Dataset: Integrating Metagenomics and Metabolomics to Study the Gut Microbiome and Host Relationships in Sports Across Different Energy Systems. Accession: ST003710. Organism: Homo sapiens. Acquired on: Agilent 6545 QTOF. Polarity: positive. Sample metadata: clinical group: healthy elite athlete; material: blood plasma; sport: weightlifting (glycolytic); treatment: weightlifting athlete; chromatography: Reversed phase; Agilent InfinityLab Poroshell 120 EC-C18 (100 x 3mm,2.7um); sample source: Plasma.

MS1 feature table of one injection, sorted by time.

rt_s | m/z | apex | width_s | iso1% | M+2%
1098 | 84.938 | 4.2e3 | 26 | - | -
1098 | 99.925 | 3.3e3 | 31 | - | -
1098 | 67.935 | 3.2e3 | 14 | - | -
1098 | 140.951 | 2.5e3 | 34 | - | -
1098 | 746.606 | 1.5e3 | 9 | - | -
1099 | 156.890 | 2.2e3 | 12 | - | -
1100 | 117.945 | 1.4e3 | 15 | - | -
1101 | 117.935 | 5.5e3 | 44 | - | -
1101 | 112.099 | 3.3e3 | 18 | - | -
1102 | 346.009 | 3.3e3 | 14 | - | -
1102 | 71.951 | 1.5e3 | 21 | - | -
1102 | 90.903 | 1.3e3 | 20 | - | -
1103 | 102.947 | 2.6e3 | 43 | - | -
1103 | 907.437 | 1.9e3 | 14 | 59 | 95
1103 | 885.439 | 1.7e3 | 11 | 38 | -
1103 | 866.492 | 1.4e3 | 16 | - | -
1104 | 101.940 | 2.3e3 | 40 | - | -
1107 | 302.020 | 7.4e3 | 18 | - | -
1107 | 243.006 | 2.1e3 | 21 | - | -
1107 | 119.089 | 1.6e3 | 20 | - | -
1107 | 883.438 | 1.4e3 | 17 | - | -
1111 | 80.993 | 1.4e3 | 26 | - | -
1113 | 72.961 | 2.1e3 | 12 | - | -
1118 | 400.936 | 1.3e3 | 17 | - | -
1118 | 108.913 | 1.2e3 | 14 | - | -
1118 | 72.954 | 5.5e3 | 16 | - | -
1119 | 117.957 | 1.3e3 | 23 | - | -
1121 | 122.054 | 1.6e3 | 17 | - | -
1121 | 100.945 | 1.3e3 | 8 | - | -
1124 | 115.963 | 1.5e3 | 5 | - | -
1127 | 189.865 | 1.2e3 | 37 | - | -
1129 | 379.784 | 1.4e3 | 40 | - | -
1130 | 81.946 | 2.2e3 | 10 | - | -
1131 | 307.799 | 1.6e3 | 38 | - | -
1131 | 597.644 | 1.3e3 | 50 | - | -
1132 | 471.795 | 2.0e3 | 31 | - | -
1132 | 379.833 | 2.0e3 | 24 | - | -
1132 | 128.972 | 1.4e3 | 40 | - | -
1133 | 262.857 | 2.2e3 | 14 | - | -
1134 | 251.810 | 2.5e3 | 50 | - | -
1134 | 296.808 | 2.0e3 | 5 | - | -
1134 | 525.714 | 1.9e3 | 29 | - | -
1135 | 69.934 | 3.4e3 | 60 | - | -
1135 | 454.786 | 2.7e3 | 38 | - | -
1135 | 424.832 | 2.5e3 | 23 | - | -
1136 | 99.976 | 2.8e3 | 13 | - | -
1136 | 188.878 | 1.4e3 | 10 | - | -
1138 | 318.791 | 8.0e3 | 58 | - | -
1138 | 235.870 | 4.3e3 | 61 | - | -
1138 | 451.789 | 4.1e3 | 28 | 13 | -
1138 | 84.938 | 2.6e3 | 27 | - | -
1139 | 406.791 | 2.2e3 | 35 | - | -
1139 | 455.787 | 1.3e3 | 24 | - | -
1139 | 141.958 | 1.3e3 | 21 | - | -
1140 | 90.957 | 4.4e3 | 23 | - | -
1140 | 316.796 | 2.0e3 | 19 | - | -
1140 | 101.948 | 1.7e3 | 16 | - | -
1141 | 90.903 | 1.6e3 | 16 | - | -
1142 | 408.787 | 8.4e3 | 40 | 21 | -
1142 | 361.794 | 2.5e3 | 27 | - | -
1143 | 100.932 | 2.9e3 | 78 | - | -
1144 | 128.951 | 8.4e3 | 65 | 8 | -
1144 | 96.961 | 2.8e3 | 30 | - | -
1145 | 319.794 | 1.4e3 | 50 | - | -
1145 | 480.767 | 1.3e3 | 5 | - | -
1147 | 177.864 | 4.8e3 | 50 | - | -
1147 | 89.950 | 1.9e3 | 79 | - | -
1147 | 365.791 | 1.5e3 | 22 | - | -
1148 | 118.943 | 4.8e3 | 79 | - | -
1148 | 195.875 | 1.6e3 | 58 | - | -
1148 | 113.975 | 1.2e3 | 26 | - | -
1150 | 480.716 | 2.1e3 | 51 | - | -
1150 | 189.866 | 1.3e3 | 12 | - | -
1151 | 112.956 | 3.1e3 | 50 | - | -
1151 | 83.930 | 1.8e3 | 4 | - | -
1153 | 87.944 | 2.1e3 | 61 | - | -
1156 | 130.966 | 3.8e3 | 55 | - | -
1157 | 90.957 | 5.6e3 | 13 | - | -
1158 | 99.967 | 7.3e3 | 15 | - | -
1158 | 131.974 | 1.7e3 | 39 | - | -
1159 | 91.948 | 2.5e3 | 29 | - | -
1160 | 107.950 | 2.4e3 | 50 | - | -
1161 | 114.948 | 1.5e3 | 24 | - | -
1162 | 162.877 | 4.4e3 | 55 | - | -
1162 | 105.954 | 3.0e3 | 74 | - | -
1162 | 334.836 | 2.0e3 | 62 | - | -
1162 | 435.719 | 1.5e3 | 18 | - | -
1162 | 102.013 | 1.3e3 | 4 | - | -
1163 | 73.954 | 3.9e3 | 60 | 12 | -
1163 | 188.877 | 2.6e3 | 23 | - | -
1163 | 105.963 | 1.6e3 | 71 | - | -
1163 | 160.862 | 1.5e3 | 14 | - | -
1163 | 115.962 | 1.4e3 | 36 | - | -
1164 | 218.867 | 6.8e3 | 28 | - | -
1164 | 509.719 | 4.1e3 | 32 | - | -
1164 | 53.939 | 1.8e3 | 23 | - | -
1164 | 236.877 | 1.5e3 | 20 | - | -
1165 | 88.941 | 4.3e3 | 51 | - | -
1165 | 196.883 | 2.9e3 | 54 | - | -
1166 | 71.948 | 4.6e3 | 69 | - | -
